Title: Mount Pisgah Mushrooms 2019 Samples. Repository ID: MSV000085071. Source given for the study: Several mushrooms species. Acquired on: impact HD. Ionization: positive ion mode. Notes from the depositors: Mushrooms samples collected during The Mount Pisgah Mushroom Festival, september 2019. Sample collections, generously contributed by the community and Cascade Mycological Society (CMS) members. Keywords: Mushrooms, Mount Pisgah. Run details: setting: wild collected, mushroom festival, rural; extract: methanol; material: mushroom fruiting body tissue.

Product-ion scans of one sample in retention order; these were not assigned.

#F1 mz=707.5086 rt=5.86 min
**big peaks (over 20%)** 705.4938 707.5096
**mid-size peaks (5 to 20%)** 86.0661 393.2525
**small peaks (up to 5%)** 133.0771 184.0522 271.1911 277.2002 317.2007 333.1908 335.2058 337.2228 338.2306 389.1907 391.2429 394.2552 395.2691 704.4836

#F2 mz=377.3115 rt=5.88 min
**big peaks (over 20%)** 157.0782 159.0939 377.3115
**mid-size peaks (5 to 20%)** 107.0570 142.0534 149.1082 155.0625 158.0818 160.0987 171.0947 197.1127 251.1631 252.1713 253.1784
**small peaks (up to 5%)** 93.0401 95.0564 209.1144 211.1295

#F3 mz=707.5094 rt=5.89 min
**big peaks (over 20%)** 705.4936 707.5087
**mid-size peaks (5 to 20%)** 86.0663 335.2091 337.2271 393.2517 704.4797
**small peaks (up to 5%)** 131.0611 173.1116 184.0565 271.1948 277.2028 336.2109 394.2605 395.2564 451.3145 689.4713 705.4117

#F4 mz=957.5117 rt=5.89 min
**big peaks (over 20%)** 957.5106
**small peaks (up to 5%)** 127.0119 139.0873 215.0756 304.1337 489.2942 491.3127 499.2463 783.3811 784.3867 857.4182 869.4550 870.4597

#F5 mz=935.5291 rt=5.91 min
**big peaks (over 20%)** 127.0133 139.0868 157.0995 197.0623 215.0732 285.1200 303.1305 371.1975
**mid-size peaks (5 to 20%)** 109.0005 111.0890 145.0257 155.0472 227.1459 271.1022 283.1398 353.1855 459.2542 896.5635

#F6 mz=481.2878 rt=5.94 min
**big peaks (over 20%)** 355.2137 481.2867
**mid-size peaks (5 to 20%)** 86.0657 356.2197 479.3109
**small peaks (up to 5%)** 95.0584 107.0595 109.0740 133.0732 136.0968 253.1794 315.1856 337.2615 339.2835 353.2674 357.2225 461.1955 479.2701

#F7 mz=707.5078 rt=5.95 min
**big peaks (over 20%)** 86.0662 705.4940 707.5062
**mid-size peaks (5 to 20%)** 335.2060 353.2568 373.1882 379.2724 393.2556 704.4798 705.4117
**small peaks (up to 5%)** 107.0548 275.1834 281.1774 315.1889 337.2277 387.2042 394.2567 613.4780

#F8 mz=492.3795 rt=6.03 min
**big peaks (over 20%)** 86.0665 140.0439 321.1699 337.1692 339.1844 451.3145 489.2933 489.3511 490.2964 490.3534
**mid-size peaks (5 to 20%)** 133.0762 147.0938 193.0996 323.1854 340.1869 341.1925 407.2859 452.3183

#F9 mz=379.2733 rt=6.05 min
**big peaks (over 20%)** 379.2729
**mid-size peaks (5 to 20%)** 142.0512 159.0942 185.1132 377.2252 377.3091
**small peaks (up to 5%)** 137.1116 157.0752 171.0976 183.0969 188.9823 202.9989 209.1129 225.0243 237.1504 239.0379 251.1618 337.1944

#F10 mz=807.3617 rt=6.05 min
**big peaks (over 20%)** 135.0165 247.0781 359.1369 471.1953 583.2497 807.3618
**mid-size peaks (5 to 20%)** 248.0813 360.1398 379.2727 436.3338 451.3098 472.1990 584.2526 695.3050 696.3101
**small peaks (up to 5%)** 184.0526 361.1412 437.3367

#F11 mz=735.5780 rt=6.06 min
**big peaks (over 20%)** 379.2746 436.3340 437.3339
**mid-size peaks (5 to 20%)** 86.0659 299.1867 325.1974 337.1992 380.2792 438.3342 576.3976 733.4918
**small peaks (up to 5%)** 104.0429 279.2155 303.2192 319.2110 323.1380 335.2077 732.5499

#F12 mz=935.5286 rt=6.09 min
**big peaks (over 20%)** 127.0129 139.0870 157.0991 197.0607 215.0731 285.1194 303.1304 371.1968
**mid-size peaks (5 to 20%)** 96.9993 109.0009 111.0891 140.0905 216.0754 227.1461 271.1028 283.1398 304.1341 353.1854

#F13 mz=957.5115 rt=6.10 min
**big peaks (over 20%)** 957.5116
**small peaks (up to 5%)** 127.0134 139.0869 140.0917 157.0998 197.0611 215.0730 216.0763 271.1061 285.1208 303.1295 304.1349 697.3425 783.3842 784.3864 857.4189 858.4215 869.4568

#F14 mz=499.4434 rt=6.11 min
**big peaks (over 20%)** 86.0660 497.3524
**mid-size peaks (5 to 20%)** 104.0418 105.0405 109.0738 121.0761 127.0129 139.0876 169.0619 184.0506 227.1200 379.0633 413.2765 457.2349 496.3381 497.2731
**small peaks (up to 5%)** 121.0384 133.0775

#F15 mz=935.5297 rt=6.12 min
**big peaks (over 20%)** 111.0895 127.0133 139.0870 157.0989 197.0617 215.0730 285.1187 303.1310 371.1974
**mid-size peaks (5 to 20%)** 71.0162 96.9998 109.0007 140.0907 271.1038 283.1409 304.1323 353.1867 372.1974

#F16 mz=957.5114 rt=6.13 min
**big peaks (over 20%)** 957.5085
**mid-size peaks (5 to 20%)** 489.2947 491.3059 493.3249 955.6639
**small peaks (up to 5%)** 86.0668 127.0137 139.0857 184.0521 301.2070 487.3316 490.3004 494.3278 783.3829 784.3817 954.5764 955.4926 955.5583

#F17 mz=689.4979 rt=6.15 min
**big peaks (over 20%)** 689.4979
**mid-size peaks (5 to 20%)** 393.2518 687.4832
**small peaks (up to 5%)** 86.0656 299.1887 315.1889 317.2032 319.2093 335.2089 341.1968 357.1926 373.1946 391.2386 394.2562 395.2573 596.4236 686.4662 687.3876

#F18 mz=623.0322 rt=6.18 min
**big peaks (over 20%)** 477.9843 540.0026 558.0179 623.0311
**mid-size peaks (5 to 20%)** 86.0658 289.9289 331.9431 353.9471 393.9621 413.9683 415.9655 455.9809 457.9790 475.9872 541.0098 621.2708 621.3625
**small peaks (up to 5%)** 391.9675

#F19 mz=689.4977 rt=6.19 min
**big peaks (over 20%)** 689.4988
**mid-size peaks (5 to 20%)** 393.2531 687.4800
**small peaks (up to 5%)** 86.0654 89.0303 133.0600 301.2042 319.2135 338.2784 355.1734 357.1939 373.2233 391.2346 394.2575 395.2668 686.4620 687.3776 687.4305

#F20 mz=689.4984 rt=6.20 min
**big peaks (over 20%)** 393.2523 689.4979
**mid-size peaks (5 to 20%)** 394.2562 687.4823
**small peaks (up to 5%)** 86.0662 89.0290 133.0637 177.0910 269.1221 319.2103 335.2042 339.1789 355.1753 357.1888 373.1886 391.2378 596.4309 686.4683

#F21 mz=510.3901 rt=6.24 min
**big peaks (over 20%)** 86.0660
**mid-size peaks (5 to 20%)** 87.0705 105.0415 121.0749 256.2384 257.2499 473.3008 479.2691 507.3254
**small peaks (up to 5%)** 71.0546 191.0833 213.1436 215.0918 283.2470 283.2713 317.2049 435.2897 508.3860

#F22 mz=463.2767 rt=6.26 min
**big peaks (over 20%)** 355.2146 463.2767
**mid-size peaks (5 to 20%)** 356.2173
**small peaks (up to 5%)** 86.0654 131.0214 357.2245 373.2269 461.2967

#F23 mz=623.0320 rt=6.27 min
**big peaks (over 20%)** 477.9864 540.0035 558.0173 623.0308
**mid-size peaks (5 to 20%)** 86.0669 331.9431 351.9506 393.9614 413.9694 415.9660 455.9858 475.9880 541.0061
**small peaks (up to 5%)** 125.9653 373.9584 457.9789

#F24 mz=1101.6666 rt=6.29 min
**big peaks (over 20%)** 1101.6646
**mid-size peaks (5 to 20%)** 553.3303
**small peaks (up to 5%)** 425.2099 425.2397 554.3419 571.3058 572.3094 681.4260 682.4177 699.3923 700.4026 827.4806 828.4813 829.5037 955.5729 956.5748 1099.6437 1099.6952

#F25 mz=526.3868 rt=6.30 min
**big peaks (over 20%)** 86.0657
**mid-size peaks (5 to 20%)** 104.0784 111.0542 133.0579 135.0924 162.0251 225.1289 253.1759 265.1502 309.1212 337.2705 372.3196 465.3018 480.3213 523.3342 524.3660

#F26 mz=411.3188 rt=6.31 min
**big peaks (over 20%)** 173.0747 175.0893 191.0864
**mid-size peaks (5 to 20%)** 145.0781 174.0775 192.0898 213.1084 215.1237 393.3079 394.3097 411.3187
**small peaks (up to 5%)** 147.0558 158.0488 187.0916 189.0701 199.0920 227.1252 267.1588

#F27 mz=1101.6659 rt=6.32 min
**big peaks (over 20%)** 1101.6663
**small peaks (up to 5%)** 297.1550 407.2293 425.2450 553.3249 554.3351 571.3018 572.3104 631.4590 637.4343 659.4333 699.3967 700.3981 827.4861 828.4952 955.5699 956.5756 1099.6254

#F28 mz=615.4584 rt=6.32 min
**big peaks (over 20%)** 319.2133 615.4586
**mid-size peaks (5 to 20%)** 86.0667 173.1120 199.1264 201.1468 211.1322 253.1835 255.1961 271.1915 299.1901 301.2028 315.1912 317.1960 320.2172 597.4493 598.4577 613.4231

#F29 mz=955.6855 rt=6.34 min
**big peaks (over 20%)** 489.3291 490.3330
**mid-size peaks (5 to 20%)** 491.3357 507.3412 508.3424
**small peaks (up to 5%)** 449.3317 450.3362 467.3462 468.3499 509.3452 526.3290

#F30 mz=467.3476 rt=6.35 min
**big peaks (over 20%)** 86.0658 161.1091 199.1282 223.1303 293.2129 309.2080 311.2271 357.2282 449.3327 465.2931
**mid-size peaks (5 to 20%)** 109.0737 133.0743 147.0923 157.0787 173.1113 187.1280 409.3033 421.3365

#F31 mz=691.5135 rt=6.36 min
**big peaks (over 20%)** 689.4981 691.5126
**mid-size peaks (5 to 20%)** 86.0670 393.2472 688.4827 689.4200
**small peaks (up to 5%)** 105.0420 173.1107 184.0483 271.1924 319.2104 343.2138 373.1966 373.2211 375.1916 394.2585 395.2655 595.4722

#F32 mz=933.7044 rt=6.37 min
**big peaks (over 20%)** 311.2241 409.3019 421.3390 449.3353 450.3394 467.3468 468.3492
**mid-size peaks (5 to 20%)** 109.0736 187.1271 201.1441 219.1567 293.2127 309.2088 312.2277 353.2369 410.3055 422.3425 469.3549

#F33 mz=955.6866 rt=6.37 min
**big peaks (over 20%)** 489.3292 490.3329
**mid-size peaks (5 to 20%)** 491.3350 507.3422 508.3441
**small peaks (up to 5%)** 449.3362 450.3391 467.3474 468.3509 482.3366 492.3440

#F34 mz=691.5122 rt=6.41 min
**big peaks (over 20%)** 689.4964 691.5154
**mid-size peaks (5 to 20%)** 86.0649 161.1090 319.2096 337.2172 393.2544 593.4543 688.4995
**small peaks (up to 5%)** 135.0921 149.1084 269.1655 299.1856 315.1821 337.1623 394.2625 409.2386 653.4279

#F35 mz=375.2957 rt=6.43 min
**big peaks (over 20%)** 157.0772 209.1131 223.1299 235.1304 249.1473 250.1541 251.1649 375.2939
**mid-size peaks (5 to 20%)** 183.1004 195.0979 197.1122 207.0985 208.1040 211.1299 221.1111 234.1248 236.1371 277.1810

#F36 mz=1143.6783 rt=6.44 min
**big peaks (over 20%)** 1143.6732
**mid-size peaks (5 to 20%)** 184.0506 553.3381 613.3068 736.6232 741.4056
**small peaks (up to 5%)** 341.1963 518.2800 553.2866 575.5123 657.4225 673.4256 681.3967 742.4084 869.5008 997.5906 998.5862 1140.7220

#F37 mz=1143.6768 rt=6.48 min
**big peaks (over 20%)** 1143.6743
**mid-size peaks (5 to 20%)** 184.0502 736.6112
**small peaks (up to 5%)** 253.1805 553.3342 613.3151 614.3336 641.4103 663.4387 681.4208 741.4122 869.5001 947.8616 997.6012 998.5756

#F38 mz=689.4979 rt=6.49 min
**big peaks (over 20%)** 687.4809 689.4961
**mid-size peaks (5 to 20%)** 86.0650 253.1816 262.2387 319.2127 393.2562
**small peaks (up to 5%)** 118.0478 149.1128 322.2612 323.1887 351.2089 355.2181 394.2565 593.4327 686.4379 686.4818 687.3798

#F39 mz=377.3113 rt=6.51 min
**big peaks (over 20%)** 157.0781 159.0939 377.3112
**mid-size peaks (5 to 20%)** 93.0403 107.0573 121.0748 142.0527 149.1083 158.0822 160.0967 171.0946 183.0955 197.1117 249.1479 250.1563 252.1695 375.2936
**small peaks (up to 5%)** 253.1777

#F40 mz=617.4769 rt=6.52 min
**big peaks (over 20%)** 475.9876 477.9844 540.0032 558.0132 617.4729
**mid-size peaks (5 to 20%)** 86.0653 255.1958 301.1994 317.1975 319.2101 321.2277 331.9421 393.9631 413.9667 415.9652 455.9842 599.4609 615.4504

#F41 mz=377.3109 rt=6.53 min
**big peaks (over 20%)** 157.0779 159.0935 377.3108
**mid-size peaks (5 to 20%)** 86.0663 93.0392 95.0557 107.0573 142.0525 143.0614 149.1079 158.0822 171.0942 185.1131 197.1130 211.1301 249.1466 253.1791 375.2937

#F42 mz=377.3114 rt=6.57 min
**big peaks (over 20%)** 157.0780 159.0939 377.3105
**mid-size peaks (5 to 20%)** 93.0407 107.0567 149.1076 158.0818 171.0946 251.1636
**small peaks (up to 5%)** 121.0755 135.0924 142.0523 155.0630 160.0971 173.1085 183.0946 197.1124 375.2965

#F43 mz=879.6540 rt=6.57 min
**big peaks (over 20%)** 451.3126 452.3151
**mid-size peaks (5 to 20%)** 377.3131 378.3137 449.3531 469.3230
**small peaks (up to 5%)** 184.0539 379.3207 447.3318 449.2975 450.3611 451.2351 453.3174 470.3272

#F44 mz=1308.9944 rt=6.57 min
**big peaks (over 20%)** 451.3126 452.3169
**mid-size peaks (5 to 20%)** 469.3234
**small peaks (up to 5%)** 449.2909 453.3165 470.3258 879.6519 880.6639

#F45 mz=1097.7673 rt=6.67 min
**big peaks (over 20%)** 1097.7670
**small peaks (up to 5%)** 337.2274 722.5160 1039.7183 1094.6848 1095.7219

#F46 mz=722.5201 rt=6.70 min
**big peaks (over 20%)** 722.5209
**small peaks (up to 5%)** 86.0650 292.2130 496.3236

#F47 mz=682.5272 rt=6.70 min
**big peaks (over 20%)** 276.2542 277.2572 502.4573
**mid-size peaks (5 to 20%)** 86.0650 244.2089 247.2247 259.2278 294.2677 340.2736 503.4618 504.4697 521.4724 682.5264
**small peaks (up to 5%)** 147.0954 149.1082 262.2378 505.4798 520.4656

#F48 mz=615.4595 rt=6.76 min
**big peaks (over 20%)** 615.4576
**mid-size peaks (5 to 20%)** 86.0656 317.2011 319.2122 339.2413 613.4385
**small peaks (up to 5%)** 99.0527 105.0402 173.1107 176.0416 184.8671 301.2078 337.2212 447.3209 612.4269 612.5026 613.3404 613.5077

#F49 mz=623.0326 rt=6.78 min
**big peaks (over 20%)** 477.9834 540.0024 558.0123 623.0307
**mid-size peaks (5 to 20%)** 289.9289 331.9449 393.9607 413.9706 415.9628 455.9814 457.9793 475.9868 541.0043
**small peaks (up to 5%)** 125.9651 269.9236 351.9473 352.9318 478.9836

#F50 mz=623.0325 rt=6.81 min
**big peaks (over 20%)** 477.9850 540.0029 558.0134 623.0319
**mid-size peaks (5 to 20%)** 86.0663 289.9304 331.9437 351.9490 393.9638 413.9691 415.9647 455.9811 457.9796 475.9897 541.0084
**small peaks (up to 5%)** 125.9656 353.9445 395.9542

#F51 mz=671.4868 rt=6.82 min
**big peaks (over 20%)** 671.4877
**mid-size peaks (5 to 20%)** 86.0664 335.2161 391.2311 669.4685
**small peaks (up to 5%)** 223.0467 337.1540 341.2010 500.2662 565.1166 571.4794 575.5114 615.4537 668.3902 668.4559

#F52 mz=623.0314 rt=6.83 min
**big peaks (over 20%)** 477.9849 540.0045 558.0151 623.0319
**mid-size peaks (5 to 20%)** 269.9220 393.9622 413.9698 415.9658 455.9818 475.9889 541.0046
**small peaks (up to 5%)** 86.0660 331.9409 351.9497 353.9475 395.9640 457.9787 478.9857

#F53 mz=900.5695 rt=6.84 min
**big peaks (over 20%)** 597.4865 598.4907
**mid-size peaks (5 to 20%)** 184.0514 188.0684 220.0199 599.4932 816.5278
**small peaks (up to 5%)** 93.0417 121.0766 133.0762 152.0475 263.2234 268.0434 286.0547 304.0670 817.5233 864.5481 900.5735

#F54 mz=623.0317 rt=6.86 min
**big peaks (over 20%)** 477.9847 540.0027 558.0140 623.0324
**mid-size peaks (5 to 20%)** 86.0660 289.9282 331.9433 351.9532 393.9628 413.9696 415.9674 455.9813 475.9898 541.0048
**small peaks (up to 5%)** 125.9641 352.9310 478.9834 621.4770

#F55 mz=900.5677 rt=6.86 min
**big peaks (over 20%)** 597.4874 598.4901
**mid-size peaks (5 to 20%)** 184.0524 220.0195 304.0673 599.4927 736.5364 737.5466
**small peaks (up to 5%)** 135.0924 188.0736 206.0863 263.2266 268.0432 286.0546 600.5099 816.5190 882.5477 900.5759

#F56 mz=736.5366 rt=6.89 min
**big peaks (over 20%)** 736.5366
**small peaks (up to 5%)** 733.5513

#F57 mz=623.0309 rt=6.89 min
**big peaks (over 20%)** 455.9825 477.9864 540.0031 558.0181 623.0306
**mid-size peaks (5 to 20%)** 86.0658 289.9289 331.9444 393.9619 413.9689 415.9639 457.9796 475.9857 541.0063
**small peaks (up to 5%)** 351.9544 373.9539

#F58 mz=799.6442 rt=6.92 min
**big peaks (over 20%)** 86.0659 184.0529 736.5370
**mid-size peaks (5 to 20%)** 123.0203 185.0551 207.9777 258.2260 276.2548 354.2910 516.4794 597.4861 696.5363 697.5410 737.5483 738.5351 796.5509 797.5494 797.5933

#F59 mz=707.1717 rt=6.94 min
**big peaks (over 20%)** 86.0665 707.1707
**mid-size peaks (5 to 20%)** 133.0749 135.0923 613.4845 704.5198 705.4982 705.5256
**small peaks (up to 5%)** 123.0181 277.2005 299.1841 301.2056 467.3808 531.3882

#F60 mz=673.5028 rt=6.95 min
**big peaks (over 20%)** 393.2535 671.4875 673.4997
**mid-size peaks (5 to 20%)** 86.0650 337.2264 394.2550
**small peaks (up to 5%)** 109.0715 127.0901 164.0946 211.0755 233.2050 335.2120 339.2804 353.2581 365.0999 575.4929 670.4366

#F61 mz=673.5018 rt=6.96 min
**big peaks (over 20%)** 671.4907 673.5024
**mid-size peaks (5 to 20%)** 86.0654 393.2527 394.2584
**small peaks (up to 5%)** 146.9798 181.0654 232.1863 245.1411 271.1945 297.1284 329.2839 335.2033 337.2251 337.2594 391.2424 575.5030 670.4756

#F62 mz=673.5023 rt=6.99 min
**big peaks (over 20%)** 673.5029
**mid-size peaks (5 to 20%)** 393.2519 671.4859
**small peaks (up to 5%)** 80.9177 86.0658 121.0781 337.2227 359.2442 394.2557 395.2616 575.5078 576.5042 615.5005 670.4763

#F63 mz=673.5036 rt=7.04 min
**big peaks (over 20%)** 673.5028
**mid-size peaks (5 to 20%)** 393.2528 394.2591
**small peaks (up to 5%)** 86.0659 123.0139 135.0969 163.0961 335.2108 343.2126 357.1891 395.2619 670.4813 671.4849

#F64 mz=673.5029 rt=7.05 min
**big peaks (over 20%)** 673.5021
**mid-size peaks (5 to 20%)** 393.2523 394.2590
**small peaks (up to 5%)** 86.0657 127.0877 133.0760 137.0713 176.0404 183.0426 184.8724 269.1192 353.2610 577.4858 585.4717 670.4753 671.3703 671.4778

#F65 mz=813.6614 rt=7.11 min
**big peaks (over 20%)** 86.0654 276.2540 530.4927 548.5021 710.5627 750.5518 751.5569
**mid-size peaks (5 to 20%)** 87.0703 259.2279 272.2441 277.2550 294.2680 368.3062 531.4928 532.5068 549.5104 711.5636 752.5620

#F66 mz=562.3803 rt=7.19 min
**big peaks (over 20%)** 86.0655
**mid-size peaks (5 to 20%)** 282.2662 310.2979 559.5145 560.5165
**small peaks (up to 5%)** 87.0707 95.0565 132.0779 149.1070 184.9582 279.2161 281.2871 283.2717 309.3143 559.3792 559.4713 560.3947 560.4640

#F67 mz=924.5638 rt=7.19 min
**big peaks (over 20%)** 290.0275 326.0497 924.5643
**mid-size peaks (5 to 20%)** 163.9866 206.0000 308.0391 327.0521 599.4982 621.4855 622.4906 719.4621 720.4693
**small peaks (up to 5%)** 228.0668 291.0320 762.5059 888.5410 889.5467 906.5487

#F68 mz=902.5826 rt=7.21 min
**big peaks (over 20%)** 599.5032 600.5065
**mid-size peaks (5 to 20%)** 188.0706 220.0184 263.2217 601.5088
**small peaks (up to 5%)** 95.0559 250.0301 268.0432 286.0550 304.0671 337.2663 602.5148 818.5381 819.5416 866.5640 867.5640 902.5784

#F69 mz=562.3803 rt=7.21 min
**big peaks (over 20%)** 86.0658 282.2655 310.2969 559.5150
**mid-size peaks (5 to 20%)** 81.0383 87.0690 299.2949 560.5160
**small peaks (up to 5%)** 149.1062 176.0496 184.8663 281.2813 283.2686 309.3153 311.3009 327.3219 559.3880 560.4653

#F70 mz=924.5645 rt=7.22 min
**big peaks (over 20%)** 290.0276 326.0502 924.5679
**mid-size peaks (5 to 20%)** 163.9872 206.0005 228.0679 308.0377 327.0539 599.5049 621.4935 719.4642 720.4679 888.5441
**small peaks (up to 5%)** 120.9406 600.5060 622.4871 763.5107 889.5535

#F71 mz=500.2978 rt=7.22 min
**big peaks (over 20%)** 86.0658
**mid-size peaks (5 to 20%)** 105.0425 132.0713 162.0327 236.1447 498.3753

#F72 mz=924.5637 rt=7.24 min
**big peaks (over 20%)** 290.0275 326.0486 924.5618
**mid-size peaks (5 to 20%)** 163.9860 205.9993 228.0688 308.0394 327.0546 599.5046 621.4838 719.4626 888.5425
**small peaks (up to 5%)** 120.9401 600.5074 622.4950 762.5092 889.5399 906.5543

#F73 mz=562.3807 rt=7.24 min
**big peaks (over 20%)** 86.0661 282.2646 310.2992 559.5128
**mid-size peaks (5 to 20%)** 281.2810 283.2701 299.2914 311.3033 327.3241 560.5161
**small peaks (up to 5%)** 87.0703 121.0756 162.0269 184.8705 198.9753 309.3201 541.4995 559.3762

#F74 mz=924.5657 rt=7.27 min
**big peaks (over 20%)** 290.0270 326.0500 924.5674
**mid-size peaks (5 to 20%)** 163.9852 205.9993 308.0357 327.0523 599.5046 600.5048 617.5153 621.4807 622.4913 719.4607 720.4617 888.5396
**small peaks (up to 5%)** 86.0673 291.0338 618.5150
